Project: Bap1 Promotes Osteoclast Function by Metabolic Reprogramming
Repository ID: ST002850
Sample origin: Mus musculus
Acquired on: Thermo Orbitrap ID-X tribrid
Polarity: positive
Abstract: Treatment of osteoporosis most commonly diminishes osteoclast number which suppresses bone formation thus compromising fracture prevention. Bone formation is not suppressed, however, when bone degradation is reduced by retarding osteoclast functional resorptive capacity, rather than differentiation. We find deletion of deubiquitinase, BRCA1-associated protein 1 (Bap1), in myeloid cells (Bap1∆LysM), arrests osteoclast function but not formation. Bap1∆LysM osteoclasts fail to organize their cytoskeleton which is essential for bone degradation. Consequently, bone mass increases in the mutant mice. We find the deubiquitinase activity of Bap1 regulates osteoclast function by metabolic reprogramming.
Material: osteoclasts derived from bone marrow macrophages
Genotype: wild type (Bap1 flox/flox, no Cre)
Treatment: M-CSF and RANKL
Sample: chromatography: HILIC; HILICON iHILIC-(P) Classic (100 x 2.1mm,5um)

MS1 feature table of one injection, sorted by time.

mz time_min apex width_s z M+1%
152.107 2.16 1.0e4 21 - -
86.096 2.19 1.8e5 12 - -
202.180 2.19 1.3e5 21 1 13
244.263 2.19 1.1e5 12 1 20
100.112 2.19 4.2e4 11 - -
225.098 2.19 2.5e4 19 - -
843.420 2.19 1.6e4 16 - -
272.150 2.19 1.4e4 11 - -
139.095 2.19 1.3e4 28 - -
290.160 2.19 1.1e4 14 - -
295.191 2.19 9.8e3 16 - -
248.124 2.19 9.4e3 19 - -
835.605 2.19 7.2e3 7 - -
141.113 2.22 7.9e4 21 - -
187.144 2.22 3.7e4 16 - -
527.292 2.22 3.5e4 16 2 48
217.118 2.22 3.1e4 18 - -
356.201 2.22 2.8e4 14 - -
429.282 2.22 2.3e4 12 - -
475.251 2.22 2.1e4 28 - -
84.044 2.22 1.9e4 9 - -
239.139 2.22 1.9e4 42 - -
232.039 2.22 1.8e4 12 - -
465.217 2.22 1.6e4 12 - -
821.408 2.22 1.5e4 9 - -
225.135 2.22 1.5e4 21 - -
611.315 2.22 1.4e4 12 - -
116.107 2.22 1.3e4 18 - -
306.191 2.22 1.2e4 19 - -
362.217 2.22 1.2e4 9 - -
366.249 2.22 1.2e4 19 - -
197.117 2.22 1.1e4 14 - -
132.077 2.22 1.1e4 12 - -
149.082 2.22 9.6e3 18 - -
179.093 2.22 9.0e3 12 - -
302.305 2.22 8.9e3 11 - -
334.180 2.22 8.5e3 7 - -
168.033 2.25 1.3e5 21 - -
239.103 2.25 1.2e5 16 1 11
204.044 2.25 6.9e4 16 - -
151.061 2.25 2.2e4 18 - -
159.113 2.25 1.9e4 31 - -
292.150 2.25 1.9e4 19 - -
126.055 2.25 1.8e4 40 - -
156.066 2.25 1.7e4 12 - -
85.040 2.25 1.7e4 9 - -
289.151 2.25 1.7e4 16 - -
375.188 2.25 1.6e4 19 - -
375.098 2.25 1.4e4 21 - -
812.895 2.25 1.3e4 12 - -
401.203 2.25 1.3e4 12 - -
125.082 2.25 1.2e4 12 - -
162.055 2.25 1.2e4 11 - -
494.226 2.25 1.2e4 11 - -
70.065 2.25 1.1e4 11 - -
232.129 2.28 3.8e4 25 - -
549.303 2.28 3.5e4 30 - -
320.128 2.28 3.5e4 12 - -
584.304 2.28 3.3e4 16 - -
190.107 2.28 3.0e4 52 - -
454.230 2.28 2.4e4 16 - -
413.214 2.28 2.2e4 40 - -
587.260 2.28 2.2e4 9 - -
164.092 2.28 2.2e4 11 - -
504.245 2.28 2.1e4 21 - -
428.214 2.28 2.0e4 16 - -
483.256 2.28 2.0e4 9 - -
227.070 2.28 1.8e4 11 - -
330.060 2.28 1.8e4 12 - -
257.150 2.28 1.5e4 23 - -
320.207 2.28 1.5e4 23 - -
208.127 2.28 1.4e4 12 - -
420.259 2.28 1.3e4 9 - -
317.146 2.28 1.3e4 12 - -
539.282 2.28 1.2e4 23 - -
688.387 2.28 1.1e4 11 - -
237.149 2.28 1.1e4 18 - -
392.264 2.28 7.2e3 12 - -
285.076 2.31 7.7e4 14 - -
446.225 2.31 4.4e4 19 1 19
136.076 2.31 4.0e4 14 - -
259.148 2.31 3.8e4 14 - -
116.143 2.31 3.5e4 52 - -
111.067 2.31 2.1e4 45 - -
174.077 2.31 1.9e4 28 - -
75.055 2.31 1.6e4 21 - -
154.061 2.31 1.2e4 18 - -
500.356 2.31 9.8e3 9 - -
235.913 2.34 2.1e4 9 - -
198.087 2.37 5.2e4 11 - -
212.078 2.37 4.5e4 7 - -
170.118 2.37 4.3e4 56 - -
244.154 2.37 3.8e4 11 - -
256.300 2.37 2.3e4 9 - -
355.198 2.40 1.5e5 30 - -
266.139 2.43 1.7e5 12 - -
461.181 2.43 9.5e4 15 - -
599.261 2.43 8.9e4 7 - -
377.146 2.43 8.4e4 15 - -
385.208 2.43 7.6e4 28 - -
247.167 2.46 1.2e5 123 - -
99.055 2.46 9.5e4 61 - -
390.088 2.46 9.3e4 17 - -
194.085 2.46 9.1e4 15 - -
101.071 2.46 8.4e4 29 - -
215.139 2.46 8.3e4 19 - -
268.128 2.46 8.1e4 19 - -
303.166 2.46 6.9e4 7 - -
166.097 2.46 6.6e4 107 - -
371.081 2.46 6.4e4 17 - -
294.100 2.48 1.8e5 15 - -
148.062 2.48 7.4e4 28 - -
333.177 2.48 6.2e4 50 - -
178.072 2.48 6.1e4 17 - -
272.097 2.51 1.3e5 14 - -
542.190 2.51 1.3e5 12 - -
227.114 2.51 7.2e4 26 - -
136.065 2.54 1.4e5 12 - -
330.026 2.54 1.1e5 19 - -
132.102 2.54 9.9e4 31 - -
104.037 2.54 8.8e4 46 - -
368.137 2.57 1.6e5 7 - -
105.045 2.57 1.0e5 68 - -
136.066 2.60 1.3e5 9 - -
268.129 2.60 1.1e5 9 - -
432.209 2.60 9.0e4 9 - -
227.125 2.63 1.6e5 9 - -
91.029 2.63 1.5e5 129 - -
207.124 2.63 9.7e4 140 - -
115.063 2.63 9.0e4 10 - -
125.071 2.63 8.9e4 150 - -
165.113 2.63 5.8e4 57 - -
470.244 2.63 5.7e4 19 - -
195.123 2.63 4.7e4 9 - -
133.063 2.65 5.2e4 21 - -
161.092 2.65 3.6e4 9 - -
132.056 2.68 4.6e4 106 - -
209.103 2.68 2.1e4 10 - -
126.066 2.71 1.6e5 14 - -
85.076 2.71 1.1e5 9 - -
146.118 2.71 1.0e5 12 - -
198.149 2.71 3.7e4 83 - -
234.077 2.71 3.5e4 50 - -
362.326 2.71 2.9e4 9 - -
104.107 2.71 2.5e4 19 - -
597.156 2.71 2.4e4 10 - -
732.554 2.71 2.3e4 7 - -
235.913 2.74 2.5e4 9 - -
450.055 2.74 2.5e4 10 - -
242.113 2.74 2.0e4 11 - -
520.190 2.77 9.0e4 11 1 17
366.152 2.77 5.0e4 12 - -
90.091 2.77 4.4e4 16 - -
124.076 2.77 4.4e4 14 - -
111.055 2.77 3.1e4 17 - -
137.082 2.77 2.9e4 50 - -
217.118 2.77 2.6e4 16 - -
141.066 2.77 2.6e4 16 - -
758.571 2.77 2.5e4 11 - -
226.180 2.77 2.3e4 52 - -
152.082 2.77 1.8e4 52 - -
761.589 2.77 1.7e4 23 - -
790.443 2.80 3.7e4 14 2 51
145.134 2.80 2.5e4 19 - -
382.244 2.80 2.0e4 14 - -
645.411 2.80 1.9e4 7 - -
151.097 2.80 1.9e4 48 - -
168.077 2.80 1.8e4 27 - -
139.087 2.80 1.6e4 43 - -
128.071 2.80 1.5e4 59 - -
141.091 2.80 1.2e4 52 - -
632.416 2.83 4.0e4 11 - -
130.159 2.83 3.0e4 62 - -
166.072 2.83 2.0e4 11 - -
416.214 2.83 1.7e4 21 - -
346.223 2.83 1.5e4 9 - -
483.257 2.83 1.4e4 12 - -
324.202 2.83 9.2e3 27 - -
276.180 2.86 3.7e4 14 - -
386.254 2.86 3.4e4 7 - -
142.086 2.86 1.8e4 23 - -
109.076 2.86 1.8e4 48 - -
330.139 2.86 1.7e4 7 - -
336.202 2.86 1.5e4 48 - -
280.263 2.86 1.5e4 7 - -
147.113 2.86 1.5e4 16 - -
127.087 2.86 1.4e4 50 - -
99.044 2.86 1.4e4 45 - -
149.082 2.86 1.1e4 27 - -
146.081 2.86 9.8e3 21 - -
131.048 2.86 9.4e3 12 - -
253.144 2.86 7.3e3 21 - -
187.108 2.89 4.4e4 45 - -
158.118 2.89 3.1e4 16 - -
274.165 2.89 1.8e4 9 - -
257.150 2.89 1.6e4 38 - -
315.166 2.89 1.6e4 16 - -
318.191 2.89 1.5e4 39 - -
791.447 2.89 1.2e4 14 - -
366.249 2.92 1.5e4 14 - -
